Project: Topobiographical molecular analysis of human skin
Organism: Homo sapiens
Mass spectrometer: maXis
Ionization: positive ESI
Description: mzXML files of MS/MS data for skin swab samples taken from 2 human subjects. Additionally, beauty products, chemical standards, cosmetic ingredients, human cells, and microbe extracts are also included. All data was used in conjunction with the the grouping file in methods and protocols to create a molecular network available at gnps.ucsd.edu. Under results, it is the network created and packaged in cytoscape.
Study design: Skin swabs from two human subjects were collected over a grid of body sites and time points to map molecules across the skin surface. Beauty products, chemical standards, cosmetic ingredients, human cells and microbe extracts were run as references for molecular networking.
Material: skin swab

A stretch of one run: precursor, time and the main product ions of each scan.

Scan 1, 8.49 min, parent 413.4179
131.084 19
133.102 13
159.115 27
175.149 15
177.127 15
187.150 16
215.181 12
247.241 15
301.144 18
353.323 12
395.366 100
396.372 39
397.360 13
411.359 45

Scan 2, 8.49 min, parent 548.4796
115.112 26
173.152 44
174.155 15
231.196 16
233.170 21
272.193 21
295.228 39
298.742 16
539.914 100
540.415 100
540.916 36
541.419 17
542.387 46
542.895 21

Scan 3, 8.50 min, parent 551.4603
115.112 30
173.153 39
231.194 22
270.221 35
277.216 37
295.230 40
539.917 81
540.413 71
540.912 51
542.390 51
542.887 61
548.423 92
548.927 100
549.432 69

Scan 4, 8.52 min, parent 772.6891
109.063 49
111.080 44
123.090 51
149.133 42
184.077 60
207.133 42
228.201 51
291.184 45
311.294 56
363.250 45
365.135 100
417.294 51
735.553 49
756.585 51

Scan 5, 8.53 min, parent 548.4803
115.112 27
117.091 12
173.153 67
231.194 18
243.175 13
269.719 19
295.228 14
298.739 13
356.777 10
539.911 100
540.413 73
540.914 27
542.392 19
542.887 23

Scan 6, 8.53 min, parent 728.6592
97.101 33
107.083 35
209.116 34
227.131 32
249.110 36
265.169 31
385.357 37
453.251 53
484.367 32
570.475 43
692.456 32
709.491 30
711.562 100
712.557 52

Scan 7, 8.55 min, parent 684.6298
133.087 27
177.112 10
221.137 15
309.187 10
385.365 15
408.370 8
416.269 9
523.400 8
535.457 8
623.513 8
667.534 100
668.542 31
669.534 16
682.565 14

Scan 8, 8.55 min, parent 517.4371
115.086 37
176.098 35
180.810 37
203.140 48
227.193 52
240.176 37
249.183 35
261.144 65
312.270 40
481.401 55
498.456 37
514.428 37
515.320 55
515.371 100

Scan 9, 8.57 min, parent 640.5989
95.085 8
97.101 9
133.086 21
141.167 10
221.138 23
291.201 9
327.197 12
341.344 14
371.225 19
623.508 100
624.511 38
625.513 19
637.461 13
638.478 10

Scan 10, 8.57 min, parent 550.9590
115.111 32
173.154 37
214.150 18
233.172 18
311.294 18
539.911 94
540.415 47
540.917 22
541.412 19
542.391 40
543.392 17
548.429 100
548.924 82
549.427 56

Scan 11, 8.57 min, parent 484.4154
115.035 46
117.064 46
121.023 53
141.113 58
164.076 49
167.144 49
169.082 67
184.106 51
195.135 100
221.165 49
283.172 49
355.013 51
467.312 56
467.380 56

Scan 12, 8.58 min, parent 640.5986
133.086 27
177.113 15
265.165 9
272.196 9
297.245 9
313.271 8
371.229 22
385.369 10
423.363 15
424.360 13
579.492 10
623.510 100
624.510 50
625.516 16

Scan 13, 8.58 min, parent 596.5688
133.085 19
146.104 6
153.130 7
177.112 16
265.162 8
327.200 22
341.342 8
406.358 9
579.483 100
580.488 29
581.500 9
593.452 8
594.434 7
594.498 7

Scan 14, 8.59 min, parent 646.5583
125.061 35
147.081 35
227.132 35
239.231 36
255.234 39
313.272 49
337.106 100
549.923 40
592.424 36
611.458 36
625.451 43
626.451 44
642.546 44
643.531 51

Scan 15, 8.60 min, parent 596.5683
133.085 9
177.112 14
221.138 8
253.290 7
265.164 6
327.199 14
328.209 5
341.343 8
385.365 11
406.354 5
535.448 6
579.482 100
580.487 32
581.489 10

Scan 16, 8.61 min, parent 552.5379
133.086 11
173.155 15
177.112 15
222.144 9
243.175 8
253.287 7
259.207 11
283.172 34
341.345 17
342.349 9
447.394 11
535.456 100
536.457 50
537.460 10

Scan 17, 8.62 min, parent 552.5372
133.087 8
177.112 11
221.137 4
283.175 24
284.179 6
341.339 10
342.343 4
385.362 4
447.403 5
535.456 100
536.459 38
537.466 7

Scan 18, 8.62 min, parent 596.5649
102.133 16
126.099 14
133.084 19
177.109 17
229.157 23
275.156 19
307.204 16
308.106 14
309.206 14
313.272 21
327.196 19
579.485 100
580.482 33
593.439 16

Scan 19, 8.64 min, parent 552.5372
123.118 14
133.087 29
165.127 8
177.112 31
221.135 11
283.174 26
297.318 10
341.336 24
386.379 10
487.319 10
535.456 100
536.459 26
537.470 8
550.425 9

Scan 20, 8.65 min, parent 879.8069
99.042 7
123.081 7
123.118 8
283.168 7
325.140 8
451.354 100
452.354 40
453.360 16
469.360 17
470.362 11
534.389 14
561.344 8
693.427 8
876.620 8

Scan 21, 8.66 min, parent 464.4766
117.089 3
133.085 10
177.114 5
195.124 31
313.311 4
341.341 6
447.405 100
448.410 23
449.411 5

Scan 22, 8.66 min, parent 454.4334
109.054 5
111.044 5
135.082 8
138.096 4
161.044 5
161.132 5
180.139 6
196.129 10
201.181 5
282.279 5
299.285 5
436.377 100
437.380 45
438.388 7

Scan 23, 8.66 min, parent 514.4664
97.067 71
116.085 76
127.077 65
143.080 68
193.127 68
209.109 100
239.164 71
243.137 65
256.235 65
277.211 71
294.144 68
392.358 65
479.398 74
490.890 94

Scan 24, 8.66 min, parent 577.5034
115.112 31
117.093 24
173.155 53
231.194 23
233.173 22
269.720 21
337.104 24
536.571 22
568.931 100
569.439 80
569.939 44
570.450 22
571.417 53
571.916 26

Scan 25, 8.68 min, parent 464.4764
113.134 4
133.085 6
141.162 3
177.113 5
195.122 24
196.124 3
255.266 5
313.306 6
341.344 4
403.369 3
447.404 100
448.408 25
449.410 5

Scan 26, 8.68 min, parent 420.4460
95.085 5
128.153 5
133.084 25
151.096 100
152.097 6
155.181 7
174.146 5
183.214 5
203.140 5
217.155 8
243.180 7
297.331 5
403.378 75
404.382 15

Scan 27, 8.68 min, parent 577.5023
115.111 14
117.090 20
173.154 34
231.196 16
233.172 10
261.111 14
270.225 10
298.742 12
327.759 10
568.933 100
569.434 66
569.935 47
571.410 22
571.912 17

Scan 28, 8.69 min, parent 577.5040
115.111 13
117.091 13
173.154 24
231.194 18
233.175 12
269.719 17
299.240 11
337.103 11
568.933 100
569.435 69
569.935 24
570.441 14
571.410 21
572.409 13

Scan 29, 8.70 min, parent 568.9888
115.113 53
173.153 100
175.130 32
214.155 47
231.194 52
269.719 64
272.200 35
289.233 43
298.741 51
299.235 28
314.276 31
317.172 28
356.778 32
565.416 37

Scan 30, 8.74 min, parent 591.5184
185.143 33
191.178 46
227.202 81
263.130 33
277.171 54
309.217 33
321.158 33
335.214 67
337.112 33
408.772 42
441.389 34
582.959 69
583.455 39
589.432 100

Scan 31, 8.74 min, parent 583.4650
115.112 12
173.153 23
174.157 10
185.137 12
295.226 14
301.215 12
571.409 17
571.910 29
572.407 21
572.919 12
579.923 70
580.425 100
580.927 92
581.428 33

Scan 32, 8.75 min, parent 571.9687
115.111 35
173.154 90
215.159 24
231.194 80
243.172 25
261.107 25
269.716 45
272.198 23
273.188 22
298.741 26
337.098 22
568.933 100
569.437 57
569.940 26

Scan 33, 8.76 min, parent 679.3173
153.093 6
203.135 6
289.241 6
308.270 6
336.280 6
337.104 57
338.107 15
351.254 6
365.135 100
366.139 31
676.600 8
677.408 7
677.468 19
677.606 11

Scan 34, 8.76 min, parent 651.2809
95.085 5
255.246 5
256.236 5
269.249 8
295.189 8
303.163 5
337.103 100
338.105 18
423.335 6
496.314 5
648.465 8
648.567 8
649.466 5
649.510 6

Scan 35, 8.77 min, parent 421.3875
119.086 18
145.102 11
159.116 12
171.136 14
191.143 11
191.181 22
203.180 11
217.159 100
218.162 25
293.226 12
325.254 12
337.105 14
403.333 13
405.367 11

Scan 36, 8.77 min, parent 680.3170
147.117 6
284.268 8
337.103 65
338.107 18
365.136 100
366.139 45
367.139 7
397.244 9
411.376 7
439.206 7
676.469 7
677.474 12
678.473 12
678.529 8

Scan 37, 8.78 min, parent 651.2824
120.088 6
137.135 5
160.134 5
207.164 5
235.149 5
269.247 7
309.203 5
337.104 100
338.110 14
341.239 5
361.237 8
443.986 5
649.452 11
649.572 7

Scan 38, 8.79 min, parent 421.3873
121.102 12
123.116 14
133.103 14
150.024 12
159.123 12
171.135 12
173.129 21
208.173 12
217.157 100
217.195 12
218.160 17
243.173 12
325.253 15
403.338 17

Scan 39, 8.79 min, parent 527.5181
109.065 11
121.101 14
225.109 10
237.224 38
238.223 13
255.228 100
256.237 23
270.247 10
278.192 10
283.259 10
473.441 15
493.389 12
511.399 12
527.525 11

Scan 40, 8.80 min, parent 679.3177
227.202 5
283.266 8
337.105 44
338.105 10
365.136 100
366.138 27
367.140 6
439.200 5
663.446 5
664.452 7
676.474 7
676.602 6
677.485 7
677.603 7

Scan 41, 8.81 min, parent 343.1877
83.872 5
91.053 5
103.063 6
105.034 28
135.121 5
163.075 100
164.081 14
165.081 4
211.150 4
283.188 5
289.186 4
310.165 5
340.394 6
341.264 7

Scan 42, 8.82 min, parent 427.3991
105.072 7
107.084 7
145.099 7
147.115 5
173.095 12
175.144 5
217.196 7
267.177 6
393.348 10
407.335 8
407.364 6
409.346 100
410.351 30
425.376 12

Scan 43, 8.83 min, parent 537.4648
123.121 57
125.134 52
175.073 55
183.187 50
211.139 55
245.228 61
247.171 50
284.293 100
285.296 55
286.302 86
326.349 52
340.358 50
397.296 64
535.396 73

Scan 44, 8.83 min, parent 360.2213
105.033 28
163.076 100
164.079 10

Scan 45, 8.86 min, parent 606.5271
115.110 44
173.155 60
231.192 28
233.174 29
262.115 22
269.719 34
289.236 24
301.224 25
366.138 27
423.359 24
597.952 100
598.457 88
598.948 40
600.435 59

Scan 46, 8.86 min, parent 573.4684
96.082 37
185.124 44
225.189 37
227.201 55
237.221 41
242.282 37
281.249 97
295.203 45
301.276 56
317.171 85
319.191 41
337.103 48
571.404 63
571.445 100

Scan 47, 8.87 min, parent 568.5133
99.045 10
123.079 9
137.098 7
145.096 10
153.088 17
167.107 11
183.104 11
195.101 14
259.164 10
277.180 35
278.182 9
279.191 7
281.250 10
295.191 100

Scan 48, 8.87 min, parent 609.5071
115.112 9
173.151 11
269.718 9
298.742 10
423.362 100
424.365 29
425.370 9
577.480 8
597.956 8
598.456 16
600.431 11
606.466 57
606.970 49
607.470 26

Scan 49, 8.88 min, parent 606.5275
115.111 21
117.091 17
173.153 52
231.195 21
233.174 15
269.718 15
298.739 19
423.359 25
597.954 100
598.456 76
598.956 32
599.457 14
600.433 26
600.932 17

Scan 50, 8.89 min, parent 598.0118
141.112 49
173.154 100
231.193 58
233.175 51
243.175 40
269.716 30
272.198 29
289.240 29
290.240 26
298.746 57
317.172 33
327.753 41
406.323 36
596.474 30

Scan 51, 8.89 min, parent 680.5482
327.077 26
328.084 12
337.105 38
365.135 99
366.138 22
383.138 53
439.201 41
440.206 12
495.263 19
496.266 11
607.387 17
663.451 100
664.457 46
665.452 9

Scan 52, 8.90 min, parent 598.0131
115.112 47
117.090 37
173.152 100
185.138 28
231.195 87
233.176 48
243.176 34
269.718 42
270.723 24
295.189 56
298.739 47
317.173 51
327.761 28
356.782 33

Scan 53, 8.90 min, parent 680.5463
327.077 37
337.105 52
338.108 20
365.136 96
366.137 26
383.141 64
384.147 14
439.204 53
440.207 15
495.266 24
607.388 17
663.453 100
664.454 46
665.457 29

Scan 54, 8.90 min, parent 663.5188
251.048 24
283.260 14
307.107 12
327.076 92
383.138 100
384.141 42
439.201 54
440.205 13
495.260 13
496.267 23
551.321 14
607.392 42
608.395 38
661.470 29

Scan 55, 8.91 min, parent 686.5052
120.093 46
135.082 41
169.124 40
189.166 46
209.190 41
249.221 40
263.201 43
349.202 43
411.260 57
482.388 48
665.469 100
683.464 56
684.517 52
686.509 51

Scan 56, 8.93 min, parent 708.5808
251.045 14
327.076 27
328.079 12
363.159 13
365.134 100
366.142 31
383.142 44
384.147 15
439.204 58
440.206 19
495.267 41
663.453 72
664.457 50
665.460 13

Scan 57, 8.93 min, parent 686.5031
95.085 41
239.173 46
245.147 46
281.248 66
293.200 48
328.086 48
357.768 44
384.142 56
405.270 48
412.382 43
641.497 44
650.496 49
653.478 46
686.506 100

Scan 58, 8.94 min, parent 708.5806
269.246 14
327.077 48
328.078 12
365.136 94
366.143 29
383.141 86
439.201 65
440.205 35
495.266 33
496.270 16
607.390 17
663.453 100
664.460 51
705.485 13

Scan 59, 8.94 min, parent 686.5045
181.080 44
186.126 42
231.075 52
261.707 45
281.243 42
289.243 40
393.354 47
403.251 100
441.240 45
442.214 55
498.271 58
665.458 84
666.458 60
684.494 42

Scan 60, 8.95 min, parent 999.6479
125.097 3
151.116 3
185.089 4
224.164 3
273.194 4
284.810 4
295.858 4
337.103 100
338.108 31
338.160 4
339.113 7
685.436 22
686.440 8
765.527 3

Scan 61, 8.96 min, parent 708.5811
327.078 24
328.084 10
365.135 67
366.138 11
383.139 76
384.144 21
439.204 53
440.209 12
495.268 38
496.269 10
607.385 9
663.454 100
664.451 44
665.460 12

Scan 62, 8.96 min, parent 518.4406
121.106 15
129.059 14
194.129 15
196.143 14
211.136 14
219.170 15
233.117 100
263.201 14
274.190 13
283.195 16
321.175 22
337.121 13
469.394 14
489.292 14

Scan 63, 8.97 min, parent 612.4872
117.092 6
173.153 21
214.153 12
295.227 9
301.216 5
427.303 5
560.464 5
577.491 6
600.936 7
608.945 75
609.446 100
609.949 48
610.450 17
610.955 10

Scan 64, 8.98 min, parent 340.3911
95.047 9
99.042 10
105.032 42
120.891 9
157.102 9
163.075 90
164.089 9
173.169 14
199.187 9
245.144 9
276.209 9
325.165 11
338.108 100

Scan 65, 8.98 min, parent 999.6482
247.153 4
265.269 3
337.105 100
338.107 17
339.111 4
340.112 3
439.207 3
484.295 3
685.436 19
686.440 11
687.452 5
996.741 4

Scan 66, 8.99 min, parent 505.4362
109.106 87
129.086 73
154.091 70
165.132 80
197.224 100
207.184 70
285.206 83
337.096 83
366.135 93
373.315 77
449.791 73
474.326 77
495.234 83
502.397 83

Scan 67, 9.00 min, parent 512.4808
99.050 6
109.100 8
113.060 10
133.102 13
145.101 8
151.113 9
175.116 11
193.120 30
211.133 100
212.135 20
213.149 6
480.393 8
497.372 6
510.394 10

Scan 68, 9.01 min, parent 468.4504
99.044 8
105.069 14
107.086 11
111.082 11
121.066 14
135.116 16
139.074 15
149.132 9
159.115 16
177.127 31
178.135 10
195.136 100
196.138 11
213.145 8

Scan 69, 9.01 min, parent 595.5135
109.096 38
173.152 86
231.197 80
241.197 44
275.164 58
291.218 59
295.190 45
296.192 41
313.197 100
369.258 59
592.474 45
593.422 46
593.483 89
593.910 52

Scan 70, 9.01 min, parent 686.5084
108.089 57
111.080 100
157.125 84
173.156 57
201.085 57
273.203 93
281.191 82
301.193 61
327.755 64
384.138 61
631.485 70
665.480 89
683.484 61
684.614 66

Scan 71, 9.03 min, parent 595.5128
115.110 95
155.107 56
173.153 93
174.158 59
214.151 100
279.192 98
295.189 92
296.187 57
313.202 54
409.347 79
411.353 54
576.539 56
592.507 54
593.444 72

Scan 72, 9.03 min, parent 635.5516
127.075 33
159.105 22
231.196 32
283.260 36
325.287 24
338.106 24
626.993 38
627.482 35
629.953 34
632.462 30
632.558 24
633.003 38
633.461 100
633.565 30

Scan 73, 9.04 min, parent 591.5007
115.110 40
173.159 32
275.202 31
283.258 46
286.060 33
293.172 29
295.188 30
323.292 90
324.297 34
337.105 34
573.468 78
574.487 31
589.392 53
589.438 100

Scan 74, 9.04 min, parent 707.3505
250.157 6
285.862 6
327.079 15
328.078 8
365.137 100
366.140 38
383.140 25
439.204 36
440.205 10
495.266 37
663.453 66
664.464 20
704.506 14
705.495 19

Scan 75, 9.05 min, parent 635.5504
115.110 33
141.112 32
173.154 89
211.093 35
215.126 35
337.104 56
356.781 39
395.367 35
617.448 44
626.980 59
627.478 100
627.993 35
629.453 29
633.477 66

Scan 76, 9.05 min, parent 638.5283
115.111 13
173.154 21
280.095 10
327.760 12
356.783 13
626.978 12
627.478 22
627.978 11
629.456 10
635.489 100
635.987 74
636.495 46
636.809 13
636.995 16

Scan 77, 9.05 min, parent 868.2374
115.113 72
117.089 66
173.155 100
175.143 51
214.154 51
233.178 91
251.182 66
255.223 49
395.305 51
424.326 72
854.590 57
865.642 68
866.617 60
866.689 55

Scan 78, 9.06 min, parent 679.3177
283.263 11
327.075 21
337.103 46
338.106 13
365.136 100
366.140 22
383.142 29
384.146 5
439.204 33
440.209 7
495.266 23
663.455 69
664.456 26
676.602 6

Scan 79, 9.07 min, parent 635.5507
115.111 30
117.092 23
173.154 92
175.129 29
269.717 20
283.262 30
626.973 100
627.477 37
627.980 42
628.477 27
629.453 29
632.577 20
633.471 25
633.539 21

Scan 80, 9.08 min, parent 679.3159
214.157 6
284.272 6
327.077 21
337.105 62
338.106 7
365.136 100
366.138 30
383.136 11
439.203 20
440.209 7
495.261 9
663.452 39
664.456 16
677.493 7

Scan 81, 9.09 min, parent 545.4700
105.071 43
127.041 36
147.113 39
160.081 38
199.131 43
221.153 48
251.202 38
261.146 100
279.231 36
311.259 39
337.108 97
365.303 38
508.425 39
526.464 41

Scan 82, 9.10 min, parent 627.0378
115.112 80
117.090 25
173.154 100
174.158 28
175.132 30
231.195 66
232.200 22
233.173 26
269.718 54
270.214 25
272.195 28
298.739 56
327.759 56
330.237 32

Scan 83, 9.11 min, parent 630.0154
115.112 30
173.152 53
175.132 21
243.180 27
269.716 39
270.222 18
283.263 21
298.743 50
301.216 35
411.365 43
626.976 75
627.479 100
627.976 72
628.482 32

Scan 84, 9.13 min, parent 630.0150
115.111 31
117.091 41
173.154 71
231.196 32
233.174 26
243.177 30
269.720 49
272.194 27
298.738 23
411.362 54
626.977 100
627.476 96
627.979 57
628.476 26

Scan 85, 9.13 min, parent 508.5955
201.864 31
208.099 31
210.124 31
221.144 30
236.237 35
237.133 32
256.260 100
284.285 49
380.387 32
384.723 31
466.324 31
473.396 32
492.480 52
495.380 49

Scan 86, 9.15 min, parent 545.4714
89.868 52
96.057 48
126.066 63
167.139 50
200.142 48
239.164 48
252.209 52
261.151 100
281.241 78
343.236 48
397.308 52
463.400 48
508.436 74
543.390 76

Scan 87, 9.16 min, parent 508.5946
108.051 33
131.089 34
153.127 32
201.128 32
237.191 55
256.264 100
269.238 32
276.150 36
283.169 60
337.107 77
341.342 30
458.797 37
505.384 41
506.382 52

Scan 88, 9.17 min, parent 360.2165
105.034 38
106.035 8
163.075 100
164.078 17

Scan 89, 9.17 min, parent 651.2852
125.061 4
173.155 6
183.102 6
324.295 5
337.106 100
338.106 18
339.107 5
413.370 4
616.501 4
631.521 4
648.429 10
648.933 9
649.502 8
649.522 5

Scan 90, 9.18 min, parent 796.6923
200.182 8
227.202 100
228.204 32
229.124 8
247.135 8
291.718 8
337.100 13
338.113 13
485.369 10
486.365 11
777.551 9
792.569 10
793.584 12
794.559 17

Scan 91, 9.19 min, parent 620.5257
117.092 66
173.152 43
175.135 45
231.193 60
233.174 54
269.246 48
335.180 40
338.102 45
617.438 96
617.472 41
617.807 100
618.123 54
618.440 79
618.554 68
